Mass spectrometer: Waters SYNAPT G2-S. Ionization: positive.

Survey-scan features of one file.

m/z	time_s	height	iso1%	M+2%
195.024	296	1.4e3	-	-
720.011	296	1.1e3	55	-
769.040	296	8.2e2	-	-
800.979	296	6.5e2	-	-
830.992	296	4.5e2	-	-
489.145	296	4.5e2	-	-
467.161	296	4.3e2	-	-
818.968	296	4.1e2	-	-
813.994	298	9.8e2	-	-
185.030	298	9.0e2	-	-
545.016	298	8.5e2	-	-
605.040	298	7.3e2	-	-
636.973	298	7.2e2	-	-
731.990	298	6.7e2	46	-
772.991	298	5.6e2	55	-
718.982	298	5.4e2	-	-
463.015	298	4.4e2	-	-
748.031	299	1.0e3	-	-
837.005	299	6.8e2	-	-
739.022	299	6.7e2	51	-
649.989	299	6.5e2	-	-
690.992	299	5.8e2	-	-
759.987	299	4.7e2	-	-
845.993	299	4.3e2	-	-
643.062	299	4.1e2	-	-
677.046	299	4.1e2	-	-
620.969	300	2.1e3	18	-
292.959	300	1.9e3	-	-
274.026	300	1.9e3	-	-
356.029	300	1.6e3	-	-
520.035	300	1.6e3	-	-
766.043	300	1.3e3	-	-
848.043	300	1.3e3	-	-
338.019	300	1.3e3	-	-
174.013	300	1.2e3	-	-
684.040	300	1.2e3	-	-
584.026	300	1.0e3	-	-
456.964	300	1.0e3	-	-
277.998	300	1.0e3	-	-
629.048	300	9.9e2	-	-
830.034	300	9.8e2	-	-
374.961	300	9.5e2	-	-
493.010	300	8.5e2	-	-
162.014	300	7.8e2	-	-
383.038	300	7.6e2	-	-
502.024	300	7.5e2	-	-
508.991	300	7.5e2	-	-
547.046	300	6.1e2	-	-
711.052	300	4.4e2	-	-
538.967	301	1.8e3	-	-
242.050	301	1.6e3	-	-
591.001	301	1.2e3	-	-
673.001	301	1.2e3	-	-
233.063	301	1.2e3	-	-
331.037	301	1.2e3	-	-
180.990	301	1.0e3	-	-
158.019	301	1.0e3	-	-
262.992	301	9.3e2	-	-
218.051	301	8.7e2	-	-
344.997	301	7.6e2	-	-
301.037	301	6.3e2	-	-
239.000	301	6.1e2	-	-
316.038	301	6.1e2	-	-
509.001	301	5.8e2	-	-
191.040	301	5.4e2	-	-
511.038	301	5.2e2	-	-
590.988	301	5.1e2	-	-
675.046	301	5.1e2	-	-
248.149	301	4.9e2	-	-
116.992	301	4.8e2	-	-
464.952	301	4.6e2	-	-
839.005	301	4.4e2	-	-
485.008	302	9.2e2	-	-
247.003	302	8.3e2	-	-
800.950	302	6.0e2	-	-
546.954	302	5.5e2	-	-
508.986	302	5.1e2	-	-
349.035	302	5.0e2	-	-
821.017	302	4.7e2	-	-
120.966	303	1.6e3	-	-
321.004	303	9.2e2	-	-
754.996	303	6.2e2	-	-
201.024	303	5.8e2	-	-
657.019	303	4.8e2	-	-
567.007	303	4.7e2	-	-
397.054	303	4.3e2	-	-
263.075	303	4.1e2	-	-
433.143	304	1.1e3	19	-
206.039	304	6.6e2	-	-
136.940	304	6.0e2	-	-
379.119	304	6.0e2	-	-
150.998	304	5.9e2	-	-
587.037	304	5.5e2	-	-
181.008	304	5.4e2	-	-
300.945	304	4.7e2	-	-
315.003	304	4.2e2	-	-
402.997	304	4.2e2	-	-
751.039	304	4.1e2	-	-
251.136	305	1.0e3	-	-
247.091	305	9.9e2	-	-
259.027	305	9.1e2	-	-
269.073	305	8.7e2	-	-
307.100	305	8.2e2	-	-
235.008	305	7.0e2	-	-
361.365	305	6.2e2	-	-
209.117	305	5.1e2	-	-
239.049	305	4.9e2	-	-
227.127	305	4.4e2	-	-
505.035	305	4.3e2	-	-
369.104	305	4.3e2	-	-
262.076	306	1.2e3	-	-
341.028	306	1.1e3	-	-
333.018	306	1.1e3	-	-
248.097	306	8.1e2	-	-
337.087	306	8.0e2	-	-
325.138	306	6.6e2	-	-
190.045	306	6.5e2	-	-
373.049	306	6.3e2	-	-
144.927	306	4.1e2	-	-
293.062	307	2.0e3	-	-
144.048	307	1.2e3	-	-
134.019	307	1.0e3	-	-
311.037	307	9.4e2	-	-
226.115	307	8.7e2	-	-
263.136	307	7.3e2	-	-
299.013	307	6.4e2	-	-
382.051	307	5.3e2	-	-
281.105	307	4.5e2	-	-
187.045	308	2.1e3	-	-
223.055	308	8.9e2	-	-
348.067	308	8.3e2	-	-
221.003	308	5.9e2	-	-
331.058	308	5.4e2	-	-
274.104	308	4.5e2	-	-
278.050	308	4.5e2	-	-
159.997	308	4.1e2	-	-
303.070	310	2.1e3	15	-
240.095	310	1.4e3	-	-
201.073	310	1.2e3	-	-
216.031	310	9.2e2	-	-
378.982	310	7.6e2	-	-
262.037	310	7.3e2	-	-
339.088	310	6.6e2	-	-
197.052	310	5.9e2	-	-
355.262	310	5.9e2	-	-
501.066	310	5.0e2	-	-
184.036	310	5.0e2	-	-
299.016	310	4.4e2	-	-
132.044	310	4.3e2	-	-
303.190	311	1.1e3	21	-
183.074	311	7.4e2	-	-
136.075	311	4.3e2	-	-
101.071	312	1.2e3	-	-
192.998	312	9.3e2	-	-
186.087	312	8.6e2	-	-
157.060	312	8.0e2	-	-
132.102	313	7.9e2	-	-
111.055	313	7.7e2	-	-
155.042	313	5.9e2	-	-
360.067	313	4.5e2	-	-
114.055	313	4.3e2	-	-
141.066	314	1.1e3	-	-
307.136	314	6.4e2	-	-
315.103	314	6.0e2	-	-
348.991	314	4.9e2	-	-
113.023	315	6.9e2	-	-
267.132	315	5.3e2	-	-
333.141	315	4.8e2	-	-
254.109	316	1.1e3	-	-
245.149	316	9.8e2	-	-
146.081	316	8.4e2	-	-
277.154	316	5.8e2	-	-
229.128	317	8.3e2	-	-
269.111	317	7.0e2	-	-
267.134	317	5.2e2	-	-
349.114	317	4.9e2	-	-
305.305	317	4.8e2	-	-
331.077	317	4.5e2	-	-
309.095	318	1.4e3	-	-
705.381	318	1.3e3	34	-
343.063	318	1.0e3	-	-
186.105	318	8.9e2	-	-
146.117	318	7.7e2	-	-
166.097	318	7.6e2	-	-
130.050	319	2.1e3	-	-
705.376	319	1.5e3	30	-
249.024	319	1.4e3	-	-
146.118	319	7.4e2	-	-
227.043	319	6.8e2	-	-
383.092	319	6.0e2	-	-
264.999	319	5.8e2	-	-
230.095	319	5.7e2	-	-
100.076	319	5.4e2	-	-
262.125	319	4.6e2	-	-
261.122	320	1.4e3	-	-
194.042	320	7.0e2	-	-
253.128	320	4.5e2	-	-
284.142	321	4.5e2	-	-
221.127	322	9.6e2	20	-
279.169	322	9.4e2	-	-
